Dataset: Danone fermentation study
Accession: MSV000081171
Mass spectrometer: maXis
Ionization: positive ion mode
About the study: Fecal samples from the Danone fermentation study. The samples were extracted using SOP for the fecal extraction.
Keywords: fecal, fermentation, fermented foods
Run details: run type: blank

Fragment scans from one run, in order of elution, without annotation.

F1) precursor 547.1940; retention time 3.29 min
179.002=3
179.910=3
197.017=3
229.924=3
233.083=16
234.082=2
241.908=3
249.041=3
253.084=3
261.867=3
267.062=3
303.990=3
320.051=2
328.933=4
337.105=100
338.110=33
349.999=2
408.960=4
443.118=3
444.167=4
451.052=4
500.987=3

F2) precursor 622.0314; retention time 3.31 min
179.007=16
247.934=17
250.034=8
270.933=12
277.080=9
305.130=9
307.321=9
351.955=12
370.898=9
388.760=8
413.074=8
414.973=14
445.929=8
451.975=8
453.123=10
478.158=9
534.340=13
571.953=10
579.072=11
601.074=11
620.428=11
622.023=100

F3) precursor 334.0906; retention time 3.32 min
94.895=2
105.034=9
131.994=2
149.031=3
149.060=100
150.063=14
197.013=3
271.021=2

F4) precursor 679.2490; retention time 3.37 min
169.025=3
243.101=3
283.755=2
337.106=44
338.110=9
339.116=3
361.135=2
365.136=100
366.139=30
367.155=5
378.022=2
399.071=2
502.992=2
567.576=3
568.935=2

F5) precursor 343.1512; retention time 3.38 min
105.033=24
142.985=2
149.062=2
163.075=100
164.054=2
164.080=11
224.879=2
235.968=2
244.957=3
306.906=2
341.194=3

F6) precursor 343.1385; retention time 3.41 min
105.034=22
109.104=3
149.061=6
154.941=2
163.075=100
164.081=11
167.107=3
228.955=3
246.982=3
258.927=2
275.188=2
321.150=2

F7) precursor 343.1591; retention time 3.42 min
105.034=18
163.077=100
164.080=13
341.278=4

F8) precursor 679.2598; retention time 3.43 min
132.868=2
228.914=2
317.993=3
337.106=57
338.111=15
339.116=4
365.138=100
366.105=2
366.142=27
391.091=3
399.001=3
484.063=3
615.032=2
659.183=2

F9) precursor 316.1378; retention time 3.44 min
105.034=12
106.038=2
149.060=100
150.063=16

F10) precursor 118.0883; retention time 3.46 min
117.957=5
117.981=7
118.063=11
118.087=100

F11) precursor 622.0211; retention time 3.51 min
123.991=76
149.062=67
198.020=81
228.913=71
245.931=71
255.150=71
256.971=67
264.935=64
281.051=76
328.808=88
337.117=76
346.828=62
350.374=95
385.064=62
393.944=74
434.093=64
438.901=69
452.542=69
479.170=69
542.920=67
563.952=100
585.040=62

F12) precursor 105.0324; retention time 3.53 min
77.037=29
105.034=100

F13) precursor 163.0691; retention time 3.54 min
79.054=10
103.058=11
105.034=100
119.017=8
129.990=11
137.055=18
139.984=7

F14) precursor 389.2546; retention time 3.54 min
149.060=6
197.013=5
209.161=8
213.044=5
215.023=6
215.184=8
218.028=10
268.028=6
287.040=5
298.037=6
301.094=5
307.090=4
312.390=7
313.097=11
318.843=5
342.237=8
364.012=7
365.034=4
376.975=6
387.038=4
389.251=100

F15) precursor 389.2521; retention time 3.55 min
75.100=4
105.031=9
197.017=7
214.954=5
242.953=4
258.787=7
268.878=4
274.058=4
295.107=5
304.008=5
336.831=4
349.151=4
358.437=4
366.971=5
372.827=8
377.005=5
379.056=4
379.275=4
386.042=4
387.213=4
387.659=6
389.253=100

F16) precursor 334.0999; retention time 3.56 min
77.038=3
105.034=12
149.061=100
150.064=13
151.101=2
215.019=2
282.086=2
320.888=2

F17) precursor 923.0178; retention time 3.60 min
245.933=5
247.932=10
250.915=6
319.939=5
320.927=5
321.930=16
339.947=4
341.932=10
431.945=5
433.940=4
453.942=14
454.948=6
525.962=7
563.968=6
565.960=12
675.970=6
677.980=52
678.937=5
789.992=49
790.990=15
791.988=5
923.017=100

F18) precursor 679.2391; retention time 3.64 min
223.059=2
258.971=2
337.104=56
338.106=8
365.136=100
366.106=3
366.140=14
367.146=6
400.083=2
427.403=2
442.969=2
464.871=2
517.041=2

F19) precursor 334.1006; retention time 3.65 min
105.033=15
111.119=2
143.996=2
149.036=5
149.061=100
150.063=19
163.067=3
179.003=3
195.031=3
197.007=2
202.114=4
204.007=3
215.022=5
277.102=3
287.019=4
327.078=2
328.848=2
332.210=3
334.096=15

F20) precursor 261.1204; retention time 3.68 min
86.096=61
170.874=63
173.061=89
180.003=50
219.074=53
225.074=42
232.957=100
242.035=97
249.043=50
258.058=50

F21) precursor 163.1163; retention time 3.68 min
77.039=7
105.034=100
115.983=10
137.057=10
140.062=9
161.098=7
163.114=10

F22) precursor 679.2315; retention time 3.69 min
105.034=2
135.906=2
243.090=4
288.052=2
337.071=3
337.108=56
338.111=8
365.136=100
366.142=18
367.146=7
394.792=2
426.003=2
436.979=2
477.078=2
484.990=2
526.664=3
633.103=3

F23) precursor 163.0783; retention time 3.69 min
79.045=5
99.065=5
105.034=100
106.035=6
116.005=7
117.072=8
119.044=7
137.056=8
149.069=17
160.071=5
163.076=67

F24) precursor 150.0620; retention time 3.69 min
75.027=10
90.905=8
95.051=9
100.014=8
105.034=100
106.036=6
116.992=8
121.027=11
125.989=8
145.964=14
150.064=69

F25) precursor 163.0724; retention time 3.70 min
95.048=5
105.033=45
106.043=8
108.011=11
108.053=4
118.998=6
136.931=5
137.057=10
149.067=14
151.070=15
163.076=100

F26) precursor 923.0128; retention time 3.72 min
229.922=8
233.977=6
246.920=9
247.934=16
248.917=6
250.908=9
256.961=7
299.930=7
319.931=6
321.932=17
341.936=8
342.920=6
431.952=8
451.954=8
453.948=21
565.963=22
657.960=6
677.971=32
678.973=12
789.994=73
790.989=12
923.014=100

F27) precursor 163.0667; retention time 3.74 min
84.959=39
105.033=100
135.048=26
138.968=25
140.061=73
140.990=26
143.991=25
160.072=25

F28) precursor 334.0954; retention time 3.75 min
105.036=8
146.035=2
149.060=100
150.062=10
160.990=3
179.000=2
197.012=3
215.019=2
237.957=2
285.066=2
334.098=19

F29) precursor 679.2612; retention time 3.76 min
337.106=49
338.108=9
365.137=100
366.137=22
404.190=2
641.107=3

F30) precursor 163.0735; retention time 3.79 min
95.053=5
105.033=44
106.039=4
116.966=3
131.078=5
139.984=4
142.055=5
145.063=3
150.813=2
151.068=4
160.029=4
163.075=100

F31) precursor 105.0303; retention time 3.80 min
77.040=18
95.049=11
105.033=100

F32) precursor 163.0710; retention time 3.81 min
77.041=16
98.983=17
105.034=100
106.038=11
116.968=11
117.026=11
131.035=17
137.042=16
137.062=13
139.003=8
149.065=16
150.073=14

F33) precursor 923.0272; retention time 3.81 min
245.937=5
247.937=8
250.912=10
256.966=4
258.964=4
299.921=8
319.932=15
321.929=9
339.940=5
341.935=4
431.948=4
433.950=7
453.952=10
543.965=6
545.968=4
565.965=20
657.967=9
677.972=45
678.967=8
789.987=38
790.992=12
923.014=100

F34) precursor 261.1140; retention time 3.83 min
101.058=4
142.951=9
147.081=7
149.061=5
179.003=5
180.901=4
189.045=5
218.864=5
219.949=8
225.043=5
226.868=7
228.972=6
229.033=4
249.051=15
261.113=100

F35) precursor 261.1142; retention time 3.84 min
101.068=57
105.042=43
138.989=50
149.054=30
155.065=61
164.117=44
174.089=39
179.002=100
213.878=56
215.070=44
219.125=35
239.074=35
242.076=46
251.076=39
256.944=37

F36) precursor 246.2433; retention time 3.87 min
83.021=5
105.032=7
106.086=16
127.114=6
160.992=8
171.014=7
181.016=7
188.153=7
189.059=8
191.084=7
192.141=7
199.967=11
206.925=7
207.014=7
228.233=5
233.922=9
235.030=15
241.029=7
246.246=100

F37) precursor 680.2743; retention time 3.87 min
289.034=2
337.043=3
337.107=48
338.115=6
365.087=3
365.137=100
366.141=21
367.144=4
511.779=2
544.500=2

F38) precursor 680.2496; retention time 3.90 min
79.054=4
81.031=2
105.031=2
133.082=2
243.099=2
256.973=3
336.999=2
337.106=69
338.105=9
365.137=100
366.137=23
367.144=4
388.888=3
480.994=2
574.388=2

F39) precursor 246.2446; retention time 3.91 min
77.042=10
88.076=5
89.024=5
124.088=4
154.942=7
155.087=8
158.942=7
183.175=5
186.012=7
195.049=5
215.019=5
219.964=11
224.998=6
227.147=7
228.232=5
230.011=7
235.030=6
246.243=100

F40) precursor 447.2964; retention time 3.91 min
136.930=8
149.061=8
215.994=8
219.017=9
230.992=10
242.983=9
247.086=8
260.993=7
261.103=10
296.969=7
319.000=10
319.185=11
339.098=7
348.050=10
365.022=24
373.123=7
379.030=8
388.015=9
415.453=8
422.089=8
426.112=7
447.296=100

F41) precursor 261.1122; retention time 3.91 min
140.050=10
161.014=7
180.927=5
190.964=6
205.044=4
209.152=7
210.908=10
219.092=7
230.070=9
246.015=7
257.075=6
261.109=100

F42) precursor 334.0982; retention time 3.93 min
105.033=8
149.059=100
150.066=15
151.069=8
154.934=2
160.992=3
193.001=2
204.941=2
215.023=3
237.904=3
239.876=2
253.021=4
256.998=4
268.064=2
287.108=3
300.101=2
313.022=2
327.052=2
334.101=4

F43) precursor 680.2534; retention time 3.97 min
125.096=2
284.889=2
327.916=2
337.106=49
338.104=24
339.110=2
340.780=2
365.093=6
365.138=100
366.140=19
367.151=2
410.061=2
464.797=2
492.059=2
616.587=2

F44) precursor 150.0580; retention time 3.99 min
95.047=16
105.008=7
105.033=100
122.019=7
133.032=7

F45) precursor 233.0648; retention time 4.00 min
105.029=49
106.037=18
120.997=15
132.072=31
136.927=18
154.942=28
177.940=24
181.012=20
186.992=17
191.019=25
197.016=23
198.018=17
209.067=100
211.910=35
215.025=19
217.024=18
219.997=30
231.067=22

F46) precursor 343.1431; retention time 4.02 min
105.033=22
106.037=4
149.059=4
163.076=100
164.079=13
210.006=2
224.035=2
233.034=2
269.872=3
317.974=2
341.105=2

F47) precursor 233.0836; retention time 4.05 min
105.034=22
110.976=23
143.015=16
160.992=15
165.093=13
178.998=20
197.012=52
207.952=34
209.061=36
215.026=100
216.134=16
218.072=16
220.003=14

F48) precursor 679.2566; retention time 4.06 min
337.106=52
338.113=12
339.114=3
365.137=100
366.137=20
367.137=3
489.310=2

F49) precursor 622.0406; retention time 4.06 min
105.034=51
173.096=47
177.112=49
243.957=41
269.937=56
306.945=61
351.126=63
391.089=61
413.979=76
416.968=54
428.090=49
455.932=46
455.979=66
485.538=51
489.755=46
493.155=44
496.024=47
508.737=47
523.251=47
540.005=100
575.043=64
587.514=42

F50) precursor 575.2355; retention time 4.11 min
127.979=10
149.985=8
176.943=11
258.812=8
261.112=66
281.352=9
285.060=9
337.064=10
337.105=76
337.340=12
338.114=17
361.877=8
365.134=100
366.135=11
378.966=8
400.877=11
401.040=14
451.005=11
550.026=9
556.605=10
569.189=9
570.531=11

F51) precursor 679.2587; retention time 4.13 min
149.062=2
337.066=5
337.106=47
338.109=6
365.136=100
366.140=21
367.140=3
378.256=3

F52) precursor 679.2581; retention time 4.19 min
197.014=3
326.069=2
337.108=48
338.112=11
339.113=2
363.028=2
365.134=100
365.419=2
366.140=28
432.842=3
496.981=3
636.973=3

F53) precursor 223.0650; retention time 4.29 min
105.033=27
107.086=12
119.004=22
119.051=12
154.941=12
157.935=22
162.975=13
163.110=20
164.922=14
168.976=12
172.960=14
176.937=13
181.984=12
203.070=15
205.091=12
207.031=25
208.037=21
209.016=18
209.968=16
210.005=12
218.906=14
223.066=100

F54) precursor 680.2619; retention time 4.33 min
107.101=3
197.008=2
337.106=45
337.269=2
337.970=2
338.108=12
365.136=100
366.139=16
404.030=4
618.100=3

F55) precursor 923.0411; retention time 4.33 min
173.995=11
185.951=8
246.926=15
247.931=21
250.915=26
267.998=7
319.935=20
321.926=37
339.948=7
341.934=12
381.952=8
384.062=9
431.944=8
453.951=8
545.958=15
565.968=30
677.979=47
678.971=9
789.991=100
790.988=16
791.996=8
808.004=9

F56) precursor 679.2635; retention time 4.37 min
141.127=3
150.986=3
204.951=2
243.104=2
279.234=2
336.916=3
337.057=5
337.106=35
338.129=6
339.849=2
346.938=3
365.137=100
366.137=20
603.921=4
639.547=2
641.764=2
654.955=2

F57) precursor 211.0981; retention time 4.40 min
105.034=56
109.064=7
125.993=8
128.111=7
136.919=7
149.060=100
150.033=9
151.063=6
153.094=6
168.079=10
174.914=6
182.041=7
193.933=7
195.117=5
197.003=5
204.961=5

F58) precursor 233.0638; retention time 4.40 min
77.043=34
105.033=100
160.996=41
168.953=25
179.000=56
189.097=25
209.069=17
210.071=36
215.025=63
215.923=19

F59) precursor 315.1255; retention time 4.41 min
105.033=13
149.060=100
150.063=11

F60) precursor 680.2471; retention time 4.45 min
177.026=2
191.105=2
274.731=2
337.105=47
338.113=4
364.209=2
365.046=3
365.136=100
366.109=3
366.145=18
367.140=3

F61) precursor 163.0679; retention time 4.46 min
89.055=6
90.953=8
95.054=13
105.033=100
106.028=8
127.043=9
160.077=16

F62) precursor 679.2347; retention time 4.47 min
271.198=2
287.175=2
337.107=60
338.108=15
365.082=3
365.137=100
366.141=24
367.141=2
567.318=4
672.227=2

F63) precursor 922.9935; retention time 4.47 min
227.921=8
229.922=20
236.960=10
245.936=18
247.931=28
248.919=9
250.910=22
319.936=8
321.932=35
341.933=9
342.926=13
361.945=8
431.950=8
453.952=22
563.968=9
565.961=10
657.969=9
677.978=47
678.976=10
789.988=100
790.985=9
807.999=9
